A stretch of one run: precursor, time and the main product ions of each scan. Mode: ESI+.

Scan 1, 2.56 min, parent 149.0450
	91.0577 [999]
	149.0455 [626]
	73.0476 [450]
	93.0373 [384]
	75.0267 [297]
	121.0298 [224]
	115.9701 [207]
	121.0653 [109]

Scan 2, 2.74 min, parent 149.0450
	91.0578 [999]
	149.0457 [709]
	93.0370 [422]
	73.0473 [417]
	121.0287 [417]
	75.0270 [274]
	93.0701 [218]
	143.9986 [152]

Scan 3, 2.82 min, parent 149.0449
	91.0579 [999]
	149.0449 [444]
	93.0369 [418]
	73.0473 [399]
	121.0281 [322]
	115.9693 [171]
	75.0267 [144]
	93.0704 [132]
	86.0567 [111]

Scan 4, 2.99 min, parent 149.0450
	91.0579 [999]
	149.0447 [747]
	73.0473 [626]
	121.0286 [552]
	93.0371 [481]
	75.0267 [348]
	115.9704 [261]
	121.0391 [244]
	65.0392 [237]
	74.9472 [167]
	60.0073 [136]

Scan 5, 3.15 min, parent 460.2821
	74.0970 [999]
	219.2449 [121]
	57.0705 [102]
	331.1295 [63]
	387.1928 [41]
	95.8793 [30]
	87.1191 [30]

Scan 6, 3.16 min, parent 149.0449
	91.0577 [999]
	121.0289 [646]
	149.0443 [578]
	73.0471 [545]
	93.0366 [512]
	75.0265 [306]
	65.0392 [211]
	115.9700 [205]
	131.0484 [158]

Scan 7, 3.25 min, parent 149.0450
	91.0577 [999]
	73.0474 [513]
	149.0448 [495]
	121.0288 [343]
	93.0371 [311]
	75.0268 [281]
	115.9700 [149]

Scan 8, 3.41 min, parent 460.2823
	74.0970 [999]
	219.2500 [233]
	331.1294 [116]
	57.0707 [89]
	303.3313 [77]
	237.2070 [50]
	358.7031 [49]
	58.9064 [48]

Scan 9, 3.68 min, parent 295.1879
	295.1881 [999]
	219.9969 [186]
	225.0434 [129]
	89.1270 [58]
	124.9458 [53]
	109.8860 [48]

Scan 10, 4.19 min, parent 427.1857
	427.1854 [999]
	159.0629 [273]
	221.0183 [259]
	371.1216 [198]
	309.1223 [180]
	253.0594 [57]
	57.0704 [32]
	224.1257 [29]
	382.3479 [19]
	187.1172 [14]
	115.9357 [14]
	113.1064 [14]
	220.7489 [13]

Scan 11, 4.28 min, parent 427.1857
	427.1858 [999]
	221.0185 [240]
	159.0627 [223]
	309.1220 [213]
	371.1217 [201]
	412.6733 [59]
	83.0648 [56]
	59.9280 [51]

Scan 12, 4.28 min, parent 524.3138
	98.0967 [999]
	58.0658 [321]
	524.3138 [151]
	369.1831 [144]
	406.3114 [65]
	475.5357 [63]
	412.1148 [62]
	289.9636 [57]
	63.8969 [53]

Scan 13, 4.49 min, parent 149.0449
	91.0578 [999]
	149.0454 [745]
	73.0471 [552]
	93.0368 [508]
	121.0283 [480]
	75.0265 [262]
	107.0852 [217]
	111.0566 [152]
	95.0482 [143]

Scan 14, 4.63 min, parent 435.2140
	379.1716 [999]
	303.3266 [384]
	191.0980 [295]
	53.9785 [277]
	354.7825 [250]

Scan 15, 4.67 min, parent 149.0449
	91.0580 [999]
	73.0471 [693]
	121.0281 [538]
	93.0366 [472]
	149.0451 [470]
	75.0267 [383]
	115.9704 [207]
	93.0704 [160]
	105.1018 [140]

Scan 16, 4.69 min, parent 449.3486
	376.2591 [999]
	74.0970 [912]
	57.0705 [113]
	302.1858 [88]
	293.1851 [49]
	209.1276 [33]
	449.3485 [28]
	292.2014 [24]

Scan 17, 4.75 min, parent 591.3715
	591.3721 [999]
	545.3721 [231]
	487.3211 [100]
	295.1004 [56]
	284.7169 [51]
	169.8547 [50]
	182.8654 [47]
	274.8536 [46]

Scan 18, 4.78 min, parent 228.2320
	228.2321 [999]
	130.0732 [268]
	148.0838 [230]
	129.0657 [158]
	158.0789 [98]
	146.0689 [45]

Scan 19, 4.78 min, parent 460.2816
	74.0970 [999]
	57.0706 [107]
	331.1302 [103]
	175.0155 [50]
	387.1931 [28]

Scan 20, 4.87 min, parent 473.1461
	473.1461 [999]
	409.1743 [361]
	417.0830 [170]
	205.0235 [96]
	266.9798 [53]
	309.1223 [22]
	353.1116 [8]
	61.0289 [8]
	83.0494 [8]

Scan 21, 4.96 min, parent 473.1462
	473.1463 [999]
	409.1747 [365]
	417.0836 [173]
	205.0230 [114]
	266.9795 [77]
	303.3275 [27]
	279.9605 [21]
	253.8381 [19]
	318.3048 [19]
	87.0315 [17]
	112.8392 [16]

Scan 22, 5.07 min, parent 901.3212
	331.1301 [999]
	451.1640 [982]
	395.1016 [603]
	387.1924 [393]
	433.1536 [368]
	377.0908 [356]
	175.0154 [332]
	165.0311 [270]
	83.0496 [215]
	117.0101 [193]
	275.0676 [158]
	231.0778 [108]
	321.0286 [94]
	147.0205 [92]
	339.0395 [89]
	181.0259 [73]
	135.0203 [68]
	313.1193 [66]

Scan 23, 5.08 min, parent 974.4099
	451.1646 [999]
	74.0970 [917]
	331.1304 [425]
	395.1020 [307]
	433.1533 [194]
	387.1932 [153]
	377.0900 [150]
	165.0307 [76]
	175.0156 [70]
	455.3732 [49]
	339.0345 [46]
	102.1248 [44]
	117.0094 [43]
	705.0582 [43]
	108.0792 [43]
	312.7134 [43]
	231.0792 [38]
	275.0691 [38]

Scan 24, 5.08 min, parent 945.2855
	495.1284 [999]
	473.1470 [415]
	409.1752 [255]
	331.1017 [51]
	495.0493 [40]
	224.2826 [34]
	431.1551 [29]
	263.8045 [26]
	257.7381 [24]
	240.8295 [24]
	69.9249 [22]
	200.8910 [22]
	137.0000 [21]
	222.7737 [21]

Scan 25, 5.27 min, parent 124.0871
	124.0870 [999]
	83.0609 [68]

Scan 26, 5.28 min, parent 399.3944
	310.3102 [999]
	296.2947 [356]
	90.0918 [315]
	95.0860 [38]
	74.0970 [38]
	83.0858 [33]
	71.0862 [30]
	57.0706 [30]
	72.0814 [29]
	310.3523 [29]
	81.0705 [27]
	85.1014 [21]
	85.0290 [20]

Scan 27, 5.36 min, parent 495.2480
	495.2482 [999]
	409.1731 [165]
	55.0262 [39]
	303.3120 [31]
	171.0846 [23]
	309.1209 [21]
	303.3450 [21]
	66.8813 [19]
	55.0289 [19]
	189.8785 [18]
	372.7971 [17]

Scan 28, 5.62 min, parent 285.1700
	171.0139 [999]
	155.0190 [209]
	237.0971 [181]
	153.0033 [92]
	221.1024 [59]

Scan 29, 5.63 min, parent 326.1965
	171.0140 [999]
	237.0966 [370]
	303.1800 [226]
	155.0190 [209]
	153.0030 [127]
	221.1019 [117]
	223.0932 [105]

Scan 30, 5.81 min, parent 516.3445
	74.0969 [999]
	331.1303 [367]
	387.1941 [180]
	175.0158 [150]
	57.0705 [146]
	303.3324 [110]
	83.0490 [40]
	231.0770 [37]
	295.3264 [34]
	148.8285 [34]

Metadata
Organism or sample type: Synechococcus elongatus
MS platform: Q Exactive HF
Preparation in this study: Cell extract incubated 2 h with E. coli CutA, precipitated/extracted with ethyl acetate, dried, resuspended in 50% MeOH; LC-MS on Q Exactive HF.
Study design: Pulldown of small molecules binding E. coli CutA from cell extracts of Synechococcus elongatus delta cutA or E. coli wild type. Extracts were incubated with CutA or without protein (control), then extracted with ethyl acetate and analysed by LC-MS.
Extract: ethyl acetate, resuspended in 50% methanol
Genotype: cutA knockout
Treatment: no protein control
Material: cell extract
Study: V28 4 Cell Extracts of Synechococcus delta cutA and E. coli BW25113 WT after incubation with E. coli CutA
